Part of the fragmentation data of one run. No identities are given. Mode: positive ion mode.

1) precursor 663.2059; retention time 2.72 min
ProductMz | 622.0298 | 663.2119 | 540.0031 | 623.0330 | 661.1942 | 365.1019 | 621.9215 | 455.9835
Height | 999 | 402 | 65 | 42 | 36 | 28 | 27 | 27

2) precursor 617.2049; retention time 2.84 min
ProductMz | 540.0055 | 617.2046 | 558.0121 | 477.9899 | 475.9943 | 455.9857 | 393.9673 | 413.9750 | 331.9532 | 415.9744 | 351.9600 | 353.9594 | 333.9459 | 289.9414 | 269.9387 | 287.9460 | 602.0222 | 317.0909 | 140.0672 | 457.9813 | 395.9737 | 247.9301 | 291.9351 | 243.9376 | 245.9385 | 329.9496 | 311.9424 | 285.9475 | 204.9772 | 352.9434 | 349.9685 | 371.9594 | 373.9743
Height | 999 | 994 | 348 | 310 | 204 | 165 | 163 | 145 | 111 | 106 | 101 | 89 | 71 | 63 | 52 | 46 | 45 | 44 | 40 | 39 | 38 | 37 | 34 | 32 | 32 | 32 | 31 | 31 | 29 | 28 | 28 | 27 | 27

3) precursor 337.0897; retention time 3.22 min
ProductMz | 337.0889 | 135.0437 | 241.0371 | 283.0476 | 136.0477 | 223.0256 | 144.9827 | 259.0500
Height | 999 | 558 | 97 | 90 | 86 | 63 | 49 | 47

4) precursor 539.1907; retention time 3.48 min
ProductMz | 179.0701 | 539.1918 | 147.0448 | 161.0595 | 327.1263 | 137.0608 | 180.0739 | 203.0698 | 357.1315 | 151.0402 | 177.0562 | 175.0392 | 162.0677 | 307.0975 | 195.0672 | 151.0757 | 148.0488 | 328.1295 | 308.0985 | 309.1093 | 277.0851 | 149.0629 | 339.1293 | 163.0784
Height | 999 | 437 | 245 | 181 | 137 | 120 | 113 | 109 | 99 | 84 | 79 | 75 | 74 | 74 | 59 | 40 | 39 | 37 | 35 | 33 | 32 | 32 | 30 | 29

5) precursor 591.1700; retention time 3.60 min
ProductMz | 591.1678 | 437.1035 | 165.0550 | 349.0923 | 205.0498 | 339.1058 | 438.1079 | 267.0817 | 97.0269 | 232.0720 | 167.0679 | 231.0649 | 195.0661 | 166.0634 | 268.0900 | 333.1386
Height | 999 | 86 | 76 | 41 | 37 | 30 | 29 | 27 | 25 | 25 | 23 | 21 | 21 | 20 | 20 | 20

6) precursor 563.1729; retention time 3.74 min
ProductMz | 563.1736 | 267.0822 | 135.0448 | 205.0495 | 266.0758 | 319.0785 | 121.0296 | 153.0557 | 349.0887 | 236.0651
Height | 999 | 141 | 113 | 105 | 69 | 63 | 54 | 42 | 36 | 33

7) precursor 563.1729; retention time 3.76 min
ProductMz | 563.1747 | 205.0499 | 267.0852 | 391.1283 | 135.0466 | 147.0453 | 165.0588 | 266.0790 | 319.0818 | 349.0888
Height | 999 | 147 | 132 | 95 | 85 | 76 | 71 | 71 | 67 | 52

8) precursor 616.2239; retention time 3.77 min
ProductMz | 119.0870 | 135.0441 | 539.9959 | 558.0161 | 145.0517 | 455.9891 | 137.0590 | 393.9798 | 613.2130 | 195.0665 | 413.9780 | 477.9922 | 137.0946 | 279.0891 | 415.9769 | 362.1110 | 151.0401 | 391.1356 | 287.9493 | 351.9631 | 475.9878 | 267.0802
Height | 999 | 342 | 268 | 234 | 189 | 161 | 160 | 149 | 140 | 119 | 119 | 117 | 111 | 108 | 95 | 83 | 78 | 76 | 73 | 73 | 73 | 71

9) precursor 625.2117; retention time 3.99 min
ProductMz | 622.0292 | 623.0327 | 540.0062 | 163.0388 | 558.0170 | 477.9891 | 475.9946 | 393.9713
Height | 999 | 212 | 108 | 61 | 43 | 43 | 25 | 22

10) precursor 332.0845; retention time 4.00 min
ProductMz | 137.0596 | 151.0755 | 195.0782 | 285.1108 | 253.0874 | 221.0627 | 253.1221 | 221.0950 | 267.1019 | 161.0584 | 163.0768 | 149.0614 | 225.0901 | 227.1071 | 157.0645 | 193.1007 | 189.0892 | 161.0966 | 135.0449 | 223.0757 | 210.0654 | 129.0694 | 138.0658 | 193.0678 | 249.0887 | 269.0803 | 167.0869 | 255.1041 | 151.0420 | 175.0725 | 165.0554 | 119.0490 | 254.0903 | 212.0836 | 122.0396 | 135.0826
Height | 999 | 510 | 375 | 336 | 333 | 286 | 258 | 242 | 225 | 221 | 212 | 211 | 207 | 181 | 175 | 169 | 163 | 158 | 150 | 149 | 146 | 144 | 144 | 144 | 143 | 135 | 130 | 123 | 119 | 117 | 113 | 112 | 112 | 109 | 107 | 103

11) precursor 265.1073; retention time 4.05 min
ProductMz | 144.0809 | 220.1122 | 251.0932 | 145.0830 | 250.0860 | 145.0660 | 190.0667 | 234.1243 | 173.0624 | 223.1001 | 135.0425 | 231.1089 | 117.0701 | 232.1143 | 168.0763
Height | 999 | 171 | 170 | 163 | 125 | 110 | 95 | 93 | 77 | 56 | 54 | 50 | 45 | 45 | 43

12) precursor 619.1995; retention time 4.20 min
ProductMz | 619.2003 | 540.0060 | 477.9880 | 558.0161 | 393.9723 | 475.9958 | 165.0546 | 455.9862 | 318.0847 | 415.9724 | 413.9749 | 331.9537 | 351.9595 | 457.9830 | 541.0128 | 97.0290 | 289.9420 | 323.1103 | 353.9569 | 333.9478 | 617.1851 | 329.9589 | 357.0835 | 373.9668 | 395.9685 | 166.0587 | 121.0649
Height | 999 | 146 | 52 | 51 | 30 | 30 | 29 | 29 | 27 | 17 | 15 | 13 | 11 | 11 | 9 | 8 | 8 | 7 | 7 | 7 | 7 | 6 | 6 | 6 | 6 | 5 | 5

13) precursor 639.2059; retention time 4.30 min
ProductMz | 636.1987 | 165.0548 | 637.2007 | 639.2029 | 635.1986 | 121.0278 | 347.1466 | 327.1067 | 135.0441 | 183.0661 | 166.0565 | 177.0549 | 195.0674 | 309.0966 | 137.0942 | 147.0457 | 97.0283 | 481.1313 | 636.0778 | 279.0876
Height | 999 | 367 | 313 | 140 | 72 | 62 | 55 | 45 | 39 | 37 | 36 | 35 | 33 | 33 | 28 | 27 | 26 | 25 | 22 | 20

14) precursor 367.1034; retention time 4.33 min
ProductMz | 163.0392 | 135.0452 | 145.0294 | 165.0540 | 164.0428 | 117.0339 | 109.0305 | 137.0583 | 109.0657 | 146.0277 | 89.0413
Height | 999 | 212 | 138 | 99 | 84 | 65 | 32 | 30 | 26 | 22 | 22

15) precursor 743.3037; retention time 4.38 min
ProductMz | 383.1465 | 151.0758 | 673.1803 | 539.1433 | 384.1495 | 135.0462 | 331.1539 | 521.1296 | 502.1578 | 412.1247 | 133.0631 | 674.1852 | 502.6647 | 165.0568 | 332.1505 | 581.1555 | 540.1482 | 359.0795 | 383.0857 | 333.1604 | 511.1417 | 287.1210 | 251.0917 | 288.1312 | 311.0877 | 123.0776 | 195.0633 | 432.1711 | 522.1406 | 175.0776 | 105.0719 | 177.0551 | 429.1526 | 431.1714 | 323.0928 | 675.1957
Height | 999 | 214 | 177 | 174 | 169 | 126 | 120 | 104 | 85 | 80 | 75 | 67 | 65 | 59 | 43 | 41 | 40 | 39 | 39 | 37 | 36 | 34 | 34 | 33 | 33 | 32 | 32 | 31 | 31 | 31 | 30 | 28 | 28 | 28 | 28 | 27

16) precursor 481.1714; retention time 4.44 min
ProductMz | 165.0549 | 195.0648 | 166.0575 | 263.0913 | 181.0871 | 97.0294 | 139.0748 | 151.0732 | 233.0771 | 137.0619 | 183.0651 | 167.0642 | 235.0957 | 196.0679
Height | 999 | 117 | 112 | 76 | 39 | 38 | 36 | 30 | 28 | 28 | 27 | 24 | 24 | 20

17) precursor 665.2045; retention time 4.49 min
ProductMz | 665.2126 | 622.0295 | 311.0896 | 375.1423 | 623.0395 | 663.2191 | 376.1486 | 165.0545 | 121.0299 | 151.0383 | 540.0118 | 477.9951 | 313.1603 | 135.0428 | 312.0980 | 173.0593 | 347.0936 | 137.0587 | 191.0709
Height | 999 | 755 | 360 | 248 | 98 | 92 | 91 | 81 | 50 | 49 | 46 | 42 | 40 | 40 | 37 | 36 | 36 | 35 | 32

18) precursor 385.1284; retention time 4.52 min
ProductMz | 135.0443 | 151.0746 | 153.0534 | 233.0799 | 205.0849 | 136.0474 | 177.0927 | 109.0641 | 190.0637 | 105.0450 | 218.0572 | 145.0682 | 165.0570 | 146.0694 | 152.0815 | 234.0832 | 221.0799 | 121.0644 | 173.0569 | 146.9937
Height | 999 | 202 | 166 | 125 | 83 | 71 | 50 | 46 | 36 | 35 | 35 | 33 | 32 | 31 | 28 | 28 | 27 | 21 | 21 | 20

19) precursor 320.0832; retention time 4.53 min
ProductMz | 132.0814 | 148.0759 | 180.1032 | 135.0446 | 163.0994 | 120.0794 | 133.0796 | 191.0685 | 151.0395 | 162.0934 | 149.0842
Height | 999 | 229 | 227 | 179 | 170 | 96 | 92 | 60 | 59 | 52 | 49

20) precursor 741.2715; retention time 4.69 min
ProductMz | 741.2736 | 445.1843 | 444.1750 | 221.0814 | 739.2573 | 446.1873 | 135.0455 | 189.0513 | 131.0493 | 165.0552 | 355.1128 | 429.1584 | 326.0952 | 193.0866 | 161.0645 | 153.0563 | 195.0649 | 137.0603 | 163.0777
Height | 999 | 157 | 58 | 48 | 46 | 34 | 25 | 20 | 16 | 16 | 13 | 12 | 12 | 12 | 10 | 10 | 9 | 8 | 8

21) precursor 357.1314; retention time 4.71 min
ProductMz | 137.0601 | 307.0963 | 195.0655 | 247.0757 | 264.0764 | 279.1011 | 289.0888 | 219.0790 | 261.0909 | 275.0700 | 277.0862 | 161.0610 | 306.0878 | 249.0912 | 246.0683 | 165.0557 | 248.0834 | 292.0724 | 294.0853 | 278.0927 | 263.0706 | 308.1036 | 274.0625 | 236.0815 | 177.0559 | 251.1052 | 321.1145 | 235.0753 | 218.0712 | 309.1103 | 290.0906 | 196.0700 | 291.0650 | 276.0754 | 138.0631 | 265.0881
Height | 999 | 900 | 706 | 628 | 519 | 470 | 466 | 444 | 441 | 345 | 336 | 308 | 303 | 282 | 273 | 260 | 258 | 252 | 234 | 233 | 206 | 206 | 203 | 202 | 196 | 191 | 191 | 188 | 173 | 163 | 162 | 161 | 160 | 153 | 147 | 143

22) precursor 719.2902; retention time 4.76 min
ProductMz | 195.0649 | 165.0550 | 249.1125 | 219.1006 | 196.0696 | 135.0444 | 357.1164 | 137.0595 | 154.0595 | 297.0978 | 250.1171 | 339.1090 | 213.0738 | 166.0568 | 153.0551 | 183.0636 | 189.0956 | 163.0755 | 327.1096 | 151.0386 | 220.1011 | 203.1071 | 233.1212 | 373.1300 | 267.0948 | 138.0632
Height | 999 | 275 | 232 | 222 | 145 | 130 | 70 | 65 | 59 | 57 | 49 | 47 | 45 | 43 | 41 | 41 | 38 | 36 | 31 | 29 | 27 | 27 | 24 | 24 | 21 | 20

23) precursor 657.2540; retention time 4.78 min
ProductMz | 135.0444 | 165.0544 | 297.0984 | 153.0558 | 279.0881 | 137.0597 | 166.0584 | 183.0652 | 309.0975 | 163.0751 | 136.0487 | 121.0292 | 139.0726 | 151.0772 | 327.1594 | 327.1058 | 283.0834 | 97.0297 | 295.1307 | 298.1046 | 127.0404 | 280.0838 | 177.0546 | 154.0600
Height | 999 | 716 | 196 | 181 | 122 | 111 | 95 | 63 | 51 | 48 | 46 | 44 | 43 | 37 | 33 | 33 | 29 | 28 | 26 | 26 | 24 | 21 | 21 | 20

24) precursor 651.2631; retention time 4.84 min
ProductMz | 135.0444 | 165.0558 | 297.0936 | 279.0863 | 153.0559 | 136.0473 | 131.0495 | 280.0894 | 163.0423 | 473.1501 | 632.3145 | 121.0310
Height | 999 | 250 | 245 | 214 | 160 | 95 | 89 | 72 | 69 | 62 | 58 | 51

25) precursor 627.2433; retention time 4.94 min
ProductMz | 135.0442 | 153.0557 | 297.0970 | 279.0860 | 624.0321 | 136.0477 | 151.0750 | 331.1534 | 137.0580 | 280.0896 | 287.1284 | 154.0584
Height | 999 | 203 | 142 | 123 | 100 | 97 | 39 | 36 | 32 | 22 | 22 | 22

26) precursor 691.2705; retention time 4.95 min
ProductMz | 357.1317 | 355.1164 | 175.0738 | 358.1363 | 165.0564 | 135.0431 | 356.1158 | 173.0580 | 219.1020 | 220.1085 | 137.0587 | 297.1039 | 177.0557 | 355.1823 | 359.1408
Height | 999 | 468 | 203 | 190 | 151 | 127 | 96 | 54 | 53 | 42 | 41 | 40 | 39 | 37 | 32

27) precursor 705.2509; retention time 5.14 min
ProductMz | 373.1263 | 355.1148 | 371.2116 | 355.2461 | 191.0689 | 371.1086 | 356.1181 | 374.1309 | 173.0580 | 357.1261 | 165.0518 | 389.2203 | 375.1320 | 372.1118 | 372.2130 | 151.0773 | 703.3640 | 356.2512 | 165.0913 | 309.0986 | 358.1324 | 192.0723 | 390.2253
Height | 999 | 794 | 293 | 198 | 187 | 182 | 175 | 166 | 108 | 92 | 70 | 48 | 44 | 37 | 35 | 32 | 30 | 28 | 26 | 25 | 25 | 22 | 21

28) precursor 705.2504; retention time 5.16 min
ProductMz | 373.1263 | 355.1147 | 371.1107 | 357.1314 | 374.1304 | 191.0692 | 356.1175 | 173.0574 | 135.0430 | 371.2123 | 358.1339 | 355.2453 | 372.1094 | 151.0736 | 375.1370 | 219.1003 | 165.0545 | 174.0630 | 165.0906
Height | 999 | 663 | 230 | 208 | 179 | 152 | 117 | 114 | 70 | 59 | 46 | 43 | 42 | 40 | 35 | 24 | 21 | 21 | 20

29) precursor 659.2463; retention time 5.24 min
ProductMz | 327.1206 | 355.1155 | 328.1245 | 175.0726 | 356.1184 | 173.0575 | 353.2307 | 325.1048 | 329.1266 | 357.1234 | 325.1991
Height | 999 | 759 | 208 | 184 | 172 | 152 | 32 | 32 | 26 | 24 | 21

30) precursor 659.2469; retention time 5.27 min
ProductMz | 355.1144 | 327.1207 | 325.1048 | 173.0575 | 175.0721 | 356.1180 | 326.1089 | 328.1238 | 423.3246 | 451.3249 | 141.0181 | 174.0646 | 405.3160 | 343.1163 | 135.0455 | 357.1243 | 205.1600 | 325.0612 | 133.0641
Height | 999 | 793 | 326 | 291 | 177 | 177 | 104 | 101 | 56 | 56 | 41 | 28 | 26 | 26 | 26 | 25 | 23 | 23 | 20

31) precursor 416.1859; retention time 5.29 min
ProductMz | 157.0896 | 144.0815 | 264.1384 | 236.1430 | 135.0446 | 416.1875 | 158.0941 | 156.0825 | 131.0710 | 145.0849 | 265.1388 | 234.1278 | 220.1125 | 235.1324 | 136.0476 | 221.1206 | 130.0656 | 259.0919 | 222.1207 | 107.0473 | 237.1424
Height | 999 | 805 | 215 | 208 | 196 | 160 | 160 | 126 | 77 | 75 | 65 | 43 | 39 | 38 | 35 | 31 | 29 | 29 | 26 | 25 | 23

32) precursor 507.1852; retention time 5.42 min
ProductMz | 507.1846 | 321.1532 | 443.2186 | 165.0555 | 505.3340 | 505.3093 | 322.1568 | 135.0453 | 325.0999 | 173.0536 | 468.3230 | 353.1410 | 137.0605
Height | 999 | 317 | 164 | 108 | 86 | 78 | 75 | 71 | 58 | 48 | 45 | 44 | 42

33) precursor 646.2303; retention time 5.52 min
ProductMz | 343.1163 | 325.1042 | 344.1184 | 326.1081 | 173.0578 | 191.0686 | 345.1207 | 341.0865
Height | 999 | 703 | 186 | 121 | 115 | 80 | 48 | 23

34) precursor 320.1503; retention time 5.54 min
ProductMz | 151.0747 | 95.0866 | 123.0814 | 109.0659 | 133.0640 | 105.0710 | 152.0791 | 132.0834 | 135.0458 | 96.0896
Height | 999 | 278 | 187 | 131 | 97 | 75 | 73 | 52 | 52 | 32

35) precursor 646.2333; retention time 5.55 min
ProductMz | 343.1163 | 325.1040 | 344.1194 | 191.0685 | 173.0575 | 326.1075 | 341.0776 | 345.1228 | 327.1108 | 174.0593
Height | 999 | 650 | 214 | 132 | 120 | 115 | 34 | 30 | 26 | 25

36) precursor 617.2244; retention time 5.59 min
ProductMz | 135.0439 | 151.0756 | 540.0058 | 477.9899 | 279.0844 | 558.0142 | 153.0541 | 297.0972 | 133.0649 | 136.0473 | 393.9717 | 123.0814 | 475.9947 | 455.9890 | 413.9749 | 169.0856 | 351.9585 | 280.0886 | 415.9659 | 125.0602 | 298.1013 | 353.9551 | 152.0780 | 331.9505 | 105.0698 | 325.1049
Height | 999 | 347 | 313 | 180 | 172 | 140 | 139 | 136 | 96 | 88 | 71 | 69 | 63 | 60 | 55 | 53 | 52 | 44 | 42 | 41 | 35 | 32 | 31 | 31 | 20 | 20

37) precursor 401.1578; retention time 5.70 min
ProductMz | 219.0992 | 401.1565 | 133.0650 | 165.0929 | 220.1023 | 105.0711 | 139.0764 | 191.0995 | 137.0968 | 369.1285
Height | 999 | 718 | 167 | 110 | 109 | 103 | 68 | 55 | 52 | 39

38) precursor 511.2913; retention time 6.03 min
ProductMz | 165.0549 | 293.2118 | 275.2017 | 166.0584 | 294.2137 | 139.0732 | 183.0666 | 121.1050 | 135.1178 | 247.2054 | 276.2015 | 265.2181 | 239.1764 | 153.0883 | 177.1280 | 147.1161 | 161.1351 | 171.1130 | 107.0819 | 163.1091 | 137.0568
Height | 999 | 594 | 277 | 169 | 153 | 120 | 111 | 72 | 64 | 62 | 57 | 56 | 56 | 45 | 39 | 37 | 37 | 33 | 32 | 32 | 29

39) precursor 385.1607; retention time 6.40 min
ProductMz | 163.0033 | 181.0130 | 219.0659 | 193.0502 | 237.0761 | 137.0230 | 193.0869 | 311.0556 | 220.0677 | 383.3069 | 323.1321 | 164.0066 | 385.1625
Height | 999 | 784 | 502 | 219 | 181 | 124 | 114 | 102 | 89 | 73 | 70 | 53 | 52

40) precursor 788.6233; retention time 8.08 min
ProductMz | 184.0732 | 605.5533 | 185.0798
Height | 999 | 103 | 70

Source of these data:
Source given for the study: food fermentation metagenome
Acquired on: maXis
Method: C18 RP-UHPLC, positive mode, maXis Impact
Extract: ethanol
Dataset: GFOP - Food - Plate6 chocolate tea egg
